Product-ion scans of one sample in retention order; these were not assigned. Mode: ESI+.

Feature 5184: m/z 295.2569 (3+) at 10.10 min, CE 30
m/z,Height
140.1440,1000
141.1473,82
201.8659,38
208.8824,37
218.8675,47
219.8752,31
225.8865,30
226.8945,44
236.8785,234
238.8935,26
248.8978,32
250.8943,209
254.8879,185
268.9028,257
278.0728,31
281.9135,71
282.9202,26
372.8186,55
431.3649,76
543.4806,45
569.4683,90
570.4617,33

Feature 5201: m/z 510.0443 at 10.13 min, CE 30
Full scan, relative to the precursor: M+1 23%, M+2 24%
m/z,Height
186.9795,77
192.0102,172
217.0412,198
218.0285,64
222.9813,365
230.0123,61
240.9909,708
243.0227,75
245.0365,60
247.0166,64
254.9693,241
260.0245,128
271.0149,62
272.0248,71
284.0609,381
285.0672,259
289.0292,1000
290.0293,72
300.9585,254
307.0352,270
317.0402,67
363.0468,96

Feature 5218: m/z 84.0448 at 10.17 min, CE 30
m/z,Height
53.0394,17
55.0552,370
56.0503,197
56.9656,13
60.0505,7
70.8827,18
71.9525,12
84.0447,1000

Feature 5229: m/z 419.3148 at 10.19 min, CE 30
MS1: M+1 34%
m/z,Height
57.0710,390
71.0864,1000
72.0899,24
85.1019,490
149.0233,830
150.0273,33
167.0331,27

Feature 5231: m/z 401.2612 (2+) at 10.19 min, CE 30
m/z,Height
57.0709,30
58.0660,67
70.7611,62
73.0290,69
80.0548,141
87.0451,82
89.0605,1000
90.0637,39
102.0679,232
111.0444,30
124.0811,150
131.0697,49
133.0865,707
140.1441,82
146.0942,58
149.1009,35
155.0987,71
175.0963,30
177.1129,174
193.1239,36
299.2767,32
331.3015,39

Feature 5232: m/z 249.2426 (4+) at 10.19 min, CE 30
m/z,Height
75.0265,59
77.0057,54
81.0223,53
89.0605,269
119.0520,119
123.1180,59
133.0866,134
140.1441,1000
145.9670,68
147.0468,88
161.0967,172
176.1204,60
203.1066,148
204.1374,163
302.2798,95
358.3430,120
358.8454,105
464.4185,231
576.5449,129
577.5440,57
670.7931,50
885.5272,52

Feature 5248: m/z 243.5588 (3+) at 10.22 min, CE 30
m/z,Height
57.0709,780
58.0660,1000
70.8866,108
74.0971,75
95.0863,58
97.0654,71
109.1014,80
113.0603,58
137.0965,58
140.1441,937
141.1471,99
149.0233,70
169.0850,73
177.1312,54
179.1085,70
183.1027,80
209.1174,58
305.1513,54
338.2669,62
443.5438,55
477.4033,232
478.4043,57

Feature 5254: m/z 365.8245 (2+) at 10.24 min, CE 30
m/z,Height
57.0710,388
58.0660,663
69.7177,81
97.0654,25
140.1440,1000
141.1473,87
340.2469,93
452.3645,24
479.3797,242
480.3853,64
591.5138,99
592.5065,47
618.5186,150
619.5235,34
620.5339,22

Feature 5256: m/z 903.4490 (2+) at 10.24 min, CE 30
m/z,Height
129.1028,1000
171.1133,62
197.1647,48
242.1517,145
311.1743,47
337.2231,227
355.2357,167
950.4771,77
1233.5618,61
1277.6055,423
1278.5992,206
1279.6018,46
1338.5665,44
1364.6212,197
1365.6317,86
1433.6445,69
1451.6783,510
1452.6705,411
1453.6906,134
1564.7458,162
1565.7383,71
1566.7965,44

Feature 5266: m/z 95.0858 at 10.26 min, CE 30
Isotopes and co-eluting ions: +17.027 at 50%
m/z,Height
53.0394,180
55.0552,263
67.0552,755
95.0862,1000

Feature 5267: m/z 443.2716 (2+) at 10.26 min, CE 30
m/z,Height
69.0342,162
71.4046,81
83.0496,52
87.0444,232
89.0605,1000
99.0443,118
111.0444,178
122.0649,77
129.0552,61
131.0711,67
133.0866,618
140.1440,856
141.1471,78
144.0787,89
155.0694,104
166.0912,60
175.0963,81
177.1111,123
327.1991,57
744.6289,85
745.6321,67
746.6373,50

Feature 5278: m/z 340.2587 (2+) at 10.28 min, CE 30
m/z,Height
57.0709,64
58.0660,117
69.0707,28
75.0265,32
96.0816,44
113.1082,42
114.0923,1000
115.0952,45
140.1442,93
209.1659,106
226.1927,50
228.1602,68
322.2479,134
331.2557,46
340.2584,55
435.3312,118
436.3225,102
452.3554,35
453.3425,115
548.4168,54
566.4306,114
567.4242,47

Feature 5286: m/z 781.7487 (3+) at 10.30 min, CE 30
m/z,Height
203.1396,377
242.1124,236
265.1168,559
293.1131,891
364.1515,330
589.8344,429
710.3961,434
710.8992,301
745.9216,366
746.4049,375
819.4420,261
859.4501,380
859.9521,445
868.4632,774
868.9677,657
869.4781,590
911.0068,382
1150.6680,339
1151.6682,225
1178.6636,1000
1179.6737,674
1491.7820,230

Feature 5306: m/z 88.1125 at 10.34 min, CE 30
m/z,Height
56.0502,42
60.0818,31
69.0707,30
70.0657,1000
71.0692,22
72.0452,23
72.9988,94

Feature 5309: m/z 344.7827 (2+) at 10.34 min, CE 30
m/z,Height
57.0709,263
58.0659,1000
88.0763,38
89.0605,78
117.0738,44
123.0817,42
133.0866,98
140.1439,747
141.1471,69
230.1811,66
252.7291,64
254.1718,70
308.7933,44
365.3144,67
393.3095,234
438.2841,58
477.4431,38
504.4526,98
505.4300,171
506.4344,36
532.4401,49
550.4077,69

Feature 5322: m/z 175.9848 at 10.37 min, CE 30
m/z,Height
72.9379,23
74.9387,36
84.9604,97
86.0062,22
88.0222,1000
89.0254,35
94.0657,27
98.9599,27
113.9641,29
114.9571,232
115.9644,129
116.9729,105
117.9800,207
130.0326,853
131.0358,58
132.9672,99
133.9744,29
143.9591,48
149.0232,21
161.0085,54
161.9708,60

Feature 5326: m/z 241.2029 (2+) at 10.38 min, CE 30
m/z,Height
57.0709,47
58.0660,1000
71.6743,49
81.0707,146
83.0862,38
84.0813,77
95.0863,48
107.0859,41
109.1014,41
111.0810,50
113.0603,62
121.1011,79
123.1166,344
140.1441,135
177.1267,45
181.1214,54
183.1003,56
205.1229,54
223.1331,44
241.2038,342
342.2615,846
343.2666,203

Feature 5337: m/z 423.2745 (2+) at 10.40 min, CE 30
m/z,Height
71.2543,47
73.0290,53
80.0550,129
87.0443,81
89.0604,1000
90.0637,22
102.0678,155
115.0753,22
123.0804,21
124.0808,134
131.0697,41
133.0864,657
134.0897,27
140.1441,57
146.0942,61
155.0987,82
177.1129,195
177.3550,21
199.1250,39
221.1392,39
701.5720,22
752.1436,20

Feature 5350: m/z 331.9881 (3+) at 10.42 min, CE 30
m/z,Height
77.0064,29
95.0169,32
98.9846,117
117.0737,56
131.0882,40
140.1440,1000
141.1470,81
169.0850,35
281.2665,29
299.2762,51
371.8499,62
372.3483,53
427.9164,119
428.4150,52
464.4168,49
603.5476,170
604.5649,47
629.5745,34
715.6744,173
716.6945,69
741.6890,27
742.6839,52

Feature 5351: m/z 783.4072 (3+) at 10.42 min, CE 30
m/z,Height
197.1283,408
201.0875,345
243.1339,1000
270.1084,224
272.0883,368
277.1163,264
290.0989,576
385.1372,543
403.1416,634
516.2263,404
914.4823,276
935.4855,292
935.9894,399
936.4818,210
957.0129,333
957.5181,287
971.0040,668
971.5185,445
972.0040,313
1031.0519,223
1044.5262,294
1198.6573,208

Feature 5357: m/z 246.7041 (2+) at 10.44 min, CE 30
m/z,Height
57.0710,577
58.0661,141
69.0702,34
71.7169,46
123.1167,66
140.1439,240
141.1471,35
151.1120,46
169.0850,32
171.1006,41
181.6381,185
182.1384,42
190.6430,1000
191.1434,224
193.1239,63
217.9552,35
229.1446,32
241.1393,157
307.1888,33
363.2503,107
380.2752,427
381.2757,92

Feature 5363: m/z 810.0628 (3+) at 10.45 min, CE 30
m/z,Height
183.0768,211
197.1280,562
201.0874,453
219.1134,277
243.1334,1000
249.1251,377
272.0886,461
277.1208,328
290.0995,598
385.1389,482
403.1451,524
516.2379,374
763.9407,214
834.4625,230
870.4516,218
905.9684,258
948.0084,269
948.5068,210
962.0035,312
962.5131,261
1036.5383,248
1328.6815,207

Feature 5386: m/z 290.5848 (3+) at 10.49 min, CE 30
m/z,Height
70.0479,110
123.1167,90
127.0759,34
140.1440,1000
141.1471,63
169.0850,82
185.1166,58
205.1675,41
209.1174,33
213.1117,38
224.6551,29
227.1281,48
233.6609,195
234.1602,57
309.7425,49
365.8050,92
366.3098,45
479.3474,372
480.3447,105
545.3963,31
591.4683,200
592.4792,58

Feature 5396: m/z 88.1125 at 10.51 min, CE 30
m/z,Height
56.0502,43
60.0818,30
69.0707,21
70.0657,1000
72.0817,33
72.9988,96

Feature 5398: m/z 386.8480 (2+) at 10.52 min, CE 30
m/z,Height
57.0710,185
58.0660,711
71.6950,31
77.0064,35
84.0813,25
88.0763,34
140.1440,1000
141.1464,93
147.0840,29
281.2666,60
299.2754,124
317.2867,34
331.3015,84
382.2947,102
494.4163,76
521.4288,193
522.4340,57
571.4711,26
633.5508,156
634.5481,42
660.5637,64
661.5631,37

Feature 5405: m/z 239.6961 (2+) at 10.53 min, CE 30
m/z,Height
57.0709,388
58.0660,229
59.0498,201
89.0605,167
105.0338,177
109.1014,81
123.0804,188
133.0851,78
137.0965,73
138.0838,76
152.6154,85
163.0755,314
174.6291,464
175.1293,109
179.1062,80
181.0867,115
183.6348,1000
184.1357,251
225.0420,115
227.1248,91
349.2365,150
366.2633,87

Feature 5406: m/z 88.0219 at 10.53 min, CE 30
m/z,Height
56.0502,34
60.0818,31
68.0504,20
69.0708,66
70.0657,1000
72.9988,110

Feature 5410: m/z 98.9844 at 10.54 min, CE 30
m/z,Height
55.0552,5
71.0499,10
71.9166,8
72.0818,6
82.0657,5
83.0862,5
98.9845,1000

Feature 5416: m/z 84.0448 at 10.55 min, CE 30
m/z,Height
55.0552,331
56.0503,214
71.9525,14
84.0447,1000

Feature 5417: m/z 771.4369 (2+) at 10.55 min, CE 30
m/z,Height
169.1327,865
183.1495,115
197.1278,935
198.1313,96
211.1450,145
229.1182,92
302.1701,1000
303.1729,111
512.3157,85
903.5002,228
904.4998,123
931.4902,358
932.5159,174
1002.5620,555
1003.5900,275
1030.5619,512
1031.5681,284
1212.7271,858
1213.7301,486
1214.7391,104
1240.7263,420
1241.7169,298

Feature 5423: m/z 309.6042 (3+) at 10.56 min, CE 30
m/z,Height
70.1698,56
84.0813,27
140.1439,1000
141.1473,95
201.8632,26
219.8752,29
263.8766,25
264.8754,55
281.9164,31
302.2798,46
316.2760,64
353.2762,40
358.3430,43
379.2922,37
464.4175,43
492.4108,252
493.4169,52
576.5317,30
604.5342,149
605.5347,44
630.5496,33
631.5419,36

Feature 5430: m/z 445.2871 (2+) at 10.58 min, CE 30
m/z,Height
73.0290,33
80.0549,152
87.0451,79
88.0763,39
89.0604,1000
90.0637,56
102.0679,216
117.0918,28
123.0817,24
124.0806,105
131.0711,58
133.0864,738
140.1441,45
146.0942,51
155.0987,62
169.0850,41
175.0963,23
177.1133,179
301.2903,35
357.3543,49
379.6428,23
732.1833,26

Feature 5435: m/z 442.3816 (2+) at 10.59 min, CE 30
m/z,Height
70.4376,34
140.1439,1000
141.1468,62
442.3857,50
493.3663,167
494.3664,45
605.4803,105
606.4826,23
632.4944,254
633.5078,75
744.6152,296
745.6185,112
746.6179,26
771.6345,45

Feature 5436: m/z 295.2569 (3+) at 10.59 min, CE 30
m/z,Height
123.1180,39
140.1441,1000
141.1472,81
201.8632,55
208.8824,34
218.8669,78
219.8752,34
226.8945,36
236.8786,237
248.9015,49
250.8944,216
254.8883,207
268.9035,260
281.9119,77
316.7513,57
372.8123,88
373.3175,31
493.3666,410
494.3678,108
605.4813,241
606.4905,114
632.4913,40

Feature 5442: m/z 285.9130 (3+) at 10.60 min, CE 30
m/z,Height
63.0003,131
64.9977,52
73.0402,101
81.0707,61
97.0654,56
98.9845,104
101.0603,52
109.1014,110
123.1167,115
124.9999,205
140.1440,1000
141.1471,61
153.0904,84
160.9769,251
222.9688,199
224.9652,63
278.3853,52
358.8003,106
465.3306,275
577.4565,235
578.4534,66
781.3970,52

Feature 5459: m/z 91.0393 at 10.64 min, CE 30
m/z,Height
58.0345,98
59.0309,777
72.0818,1000
73.0460,503
77.0409,388

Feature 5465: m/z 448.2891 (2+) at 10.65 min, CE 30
m/z,Height
70.0657,1000
71.0698,59
85.1018,63
86.0969,451
97.0654,84
115.0753,75
132.1019,213
140.1441,429
149.0233,109
169.1330,180
197.1280,130
328.2232,72
412.8920,57
455.2712,117
540.3592,294
568.3621,841
569.3571,243
642.7219,59
691.5811,57
736.4964,255
757.6318,112
764.4819,173

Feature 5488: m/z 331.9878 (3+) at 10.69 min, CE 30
m/z,Height
71.1045,31
84.0813,32
98.9845,147
117.0737,75
131.0896,43
140.1440,1000
141.1474,96
176.9904,43
281.2665,35
299.2774,60
371.8512,121
372.3548,32
427.9162,118
428.4127,69
464.4175,33
576.5448,33
603.5502,153
604.5648,61
715.6734,174
716.6895,89
741.6890,32
742.6876,54

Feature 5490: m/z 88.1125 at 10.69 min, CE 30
m/z,Height
56.0502,48
68.0504,25
69.0707,28
70.0657,1000
72.0452,38
72.9988,87

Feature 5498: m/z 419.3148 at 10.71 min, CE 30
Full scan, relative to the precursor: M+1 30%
m/z,Height
57.0710,423
58.0660,22
71.0864,1000
72.0899,31
85.1018,505
149.0233,784
150.0275,49
167.0331,29

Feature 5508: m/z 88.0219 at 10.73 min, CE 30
m/z,Height
56.0503,44
60.0818,26
68.0504,23
69.0707,61
70.0657,1000
72.9987,120

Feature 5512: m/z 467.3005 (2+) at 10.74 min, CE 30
m/z,Height
71.2828,65
73.0296,44
80.0550,112
87.0451,112
89.0605,1000
97.0654,31
102.0679,223
111.6697,33
113.0603,34
117.0918,33
123.0804,45
124.0811,108
131.0711,44
133.0864,800
134.0897,45
140.1441,63
146.0942,43
155.0987,127
177.1134,234
178.1168,40
459.1843,34
539.9291,32

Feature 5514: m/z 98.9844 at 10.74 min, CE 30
m/z,Height
55.0552,10
58.0660,6
69.0342,7
70.0657,7
71.0499,14
81.0700,8
83.0862,15
98.9845,1000

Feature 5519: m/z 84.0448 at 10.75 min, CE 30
m/z,Height
53.0398,16
55.0552,341
56.0503,210
71.9525,13
84.0447,1000

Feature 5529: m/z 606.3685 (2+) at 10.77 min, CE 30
m/z,Height
87.0451,196
89.0605,1000
125.9718,96
133.0865,798
151.8441,88
177.1111,130
191.5753,94
195.1222,104
304.4799,99
335.5805,101
352.0576,96
471.3573,98
532.0557,106
544.6963,119
944.8054,107

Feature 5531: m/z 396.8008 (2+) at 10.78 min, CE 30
m/z,Height
58.0660,66
70.1722,117
113.1070,49
114.0912,1000
115.0952,53
140.1441,93
209.1632,125
226.1927,93
228.1603,122
322.2493,116
339.2724,55
341.2427,87
387.7979,78
435.3289,123
436.3153,67
453.3406,122
548.4168,80
549.4063,105
565.4423,50
566.4263,158
567.4242,50
679.5115,71

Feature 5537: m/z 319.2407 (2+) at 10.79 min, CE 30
m/z,Height
57.0709,222
58.0660,310
71.7843,50
83.0496,55
97.0654,51
99.0443,47
101.0603,58
123.1164,214
140.1438,318
169.0871,45
202.6432,1000
203.1449,231
254.1757,97
258.7047,558
259.2072,147
264.8713,78
265.3791,47
310.2394,52
312.0039,43
338.2331,193
356.8487,43
450.3546,69

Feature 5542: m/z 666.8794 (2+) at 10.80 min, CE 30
m/z,Height
129.1024,495
157.1338,122
185.1283,287
197.1280,180
204.1346,304
242.1517,1000
244.0934,168
278.1123,166
285.1899,229
298.2140,128
310.2135,138
313.1885,643
315.1335,287
398.2763,189
407.1573,202
426.2746,159
461.1691,121
478.1930,229
591.2816,214
631.3462,152
794.4027,308
907.4783,187

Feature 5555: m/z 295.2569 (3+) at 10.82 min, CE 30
m/z,Height
123.1180,61
124.1125,70
140.1440,1000
141.1474,94
201.8659,56
218.8690,99
219.8752,51
226.8945,40
236.8785,237
248.9020,92
250.8943,255
254.8881,216
268.9027,270
281.9122,109
316.7513,41
372.8186,79
373.3175,42
493.3660,400
494.3671,106
605.4797,219
606.4827,80
632.4913,55

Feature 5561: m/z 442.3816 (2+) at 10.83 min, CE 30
m/z,Height
70.4046,46
124.1124,91
140.1440,1000
141.1471,60
442.3854,37
493.3643,126
494.3642,43
605.4922,56
606.4827,27
632.4935,213
633.5034,103
703.1432,20
716.6144,38
717.6344,28
744.6334,153
745.6225,125
746.6179,22
771.6284,41
772.6255,20

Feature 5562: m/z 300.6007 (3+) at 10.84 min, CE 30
m/z,Height
71.0863,54
89.0605,64
97.0654,48
99.0443,33
123.1167,82
133.0866,54
140.1441,1000
141.1471,82
155.1060,40
255.1705,149
283.1777,34
285.0125,36
371.8238,31
459.3523,79
460.3530,30
477.3639,86
491.3857,119
492.3893,40
507.3761,49
603.5047,83
604.5043,52
864.1533,33

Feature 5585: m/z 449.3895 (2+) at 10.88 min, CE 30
m/z,Height
70.4090,37
101.0603,20
140.1439,1000
141.1473,68
393.3248,33
449.3862,41
507.3795,137
508.3748,29
619.5012,98
620.5045,32
646.5135,244
647.5152,93
758.6470,286
759.6383,125
785.6404,37

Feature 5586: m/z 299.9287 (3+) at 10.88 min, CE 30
m/z,Height
83.0862,32
89.0605,46
97.1017,25
109.1014,39
123.1167,39
133.0866,49
140.1440,1000
141.1473,87
245.1530,34
253.1793,40
281.1771,26
323.7629,55
379.8182,67
380.3242,36
491.3754,44
507.3792,341
508.3769,124
533.3969,35
603.5047,36
619.4972,215
620.5045,56
646.5093,56

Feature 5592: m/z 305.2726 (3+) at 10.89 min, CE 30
m/z,Height
83.0862,41
108.6715,39
111.1166,103
113.0603,45
140.1441,1000
141.1471,118
223.6652,48
232.6720,45
239.6799,76
240.1804,48
281.9119,44
295.7385,50
311.1276,38
378.8303,59
473.3729,126
491.3857,54
492.3893,44
505.3981,146
506.4020,74
603.5047,83
617.5270,223
618.5156,98

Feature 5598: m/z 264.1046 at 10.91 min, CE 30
m/z,Height
57.0709,375
58.0660,499
61.9919,286
73.9908,335
78.0520,282
90.9835,298
95.0863,526
114.0380,442
160.0431,1000
171.9592,322
177.1290,886
219.1750,437
235.9615,350
246.1133,331

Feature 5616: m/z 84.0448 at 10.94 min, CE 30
m/z,Height
53.0394,12
55.0552,252
56.0503,209
67.0552,7
84.0447,1000

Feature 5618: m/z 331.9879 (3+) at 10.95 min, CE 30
m/z,Height
69.6840,91
95.0160,31
98.9846,138
117.0736,92
131.0891,58
135.0833,30
140.1440,1000
141.1469,75
299.2763,71
371.8495,132
372.3480,37
427.9171,121
428.4149,61
464.4175,45
576.5448,31
603.5510,183
604.5623,70
629.5746,32
715.6740,166
716.6907,86
741.6890,34
742.6862,50

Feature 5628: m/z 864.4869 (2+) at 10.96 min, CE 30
m/z,Height
159.1119,258
169.1334,466
187.1084,324
197.1284,430
211.1426,155
266.1511,864
284.1608,574
365.2217,251
488.2664,472
564.3217,151
903.4908,149
931.5060,402
932.5043,207
1002.5740,792
1003.5742,306
1030.5745,909
1031.5797,531
1212.7096,832
1213.7013,470
1240.7042,1000
1241.6913,650
1408.8466,128

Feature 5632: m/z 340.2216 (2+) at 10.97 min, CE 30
m/z,Height
57.0709,72
58.0659,131
59.0499,228
69.0707,89
70.0891,81
72.0818,75
75.0271,42
85.1018,47
89.0605,118
97.0654,110
98.0965,118
109.1014,56
113.0603,98
116.0711,200
117.0738,62
125.0967,91
140.1441,68
153.0909,111
158.1173,1000
159.1215,72
176.1271,70
416.2625,127

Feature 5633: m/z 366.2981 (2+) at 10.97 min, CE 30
m/z,Height
54.2490,21
55.0552,21
57.0709,47
58.0660,853
71.7866,41
83.0862,23
90.0556,27
97.0654,32
131.1879,24
140.1441,1000
141.1471,81
160.0433,188
176.0717,59
217.0638,45
227.7918,23
350.2042,54
453.3167,128
454.3237,28
480.3254,49
592.4581,222
593.4515,54
608.0013,26

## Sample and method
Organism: Homo sapiens
Mass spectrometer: Agilent 6545 QTOF
Preparation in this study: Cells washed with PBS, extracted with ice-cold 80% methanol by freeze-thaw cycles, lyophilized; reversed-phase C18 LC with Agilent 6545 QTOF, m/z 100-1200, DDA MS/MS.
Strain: MDA-MB-231
Material: breast cancer cells
Extract: 80% methanol
Genotype: KDM2B knockdown (shKDM2B)
Sample: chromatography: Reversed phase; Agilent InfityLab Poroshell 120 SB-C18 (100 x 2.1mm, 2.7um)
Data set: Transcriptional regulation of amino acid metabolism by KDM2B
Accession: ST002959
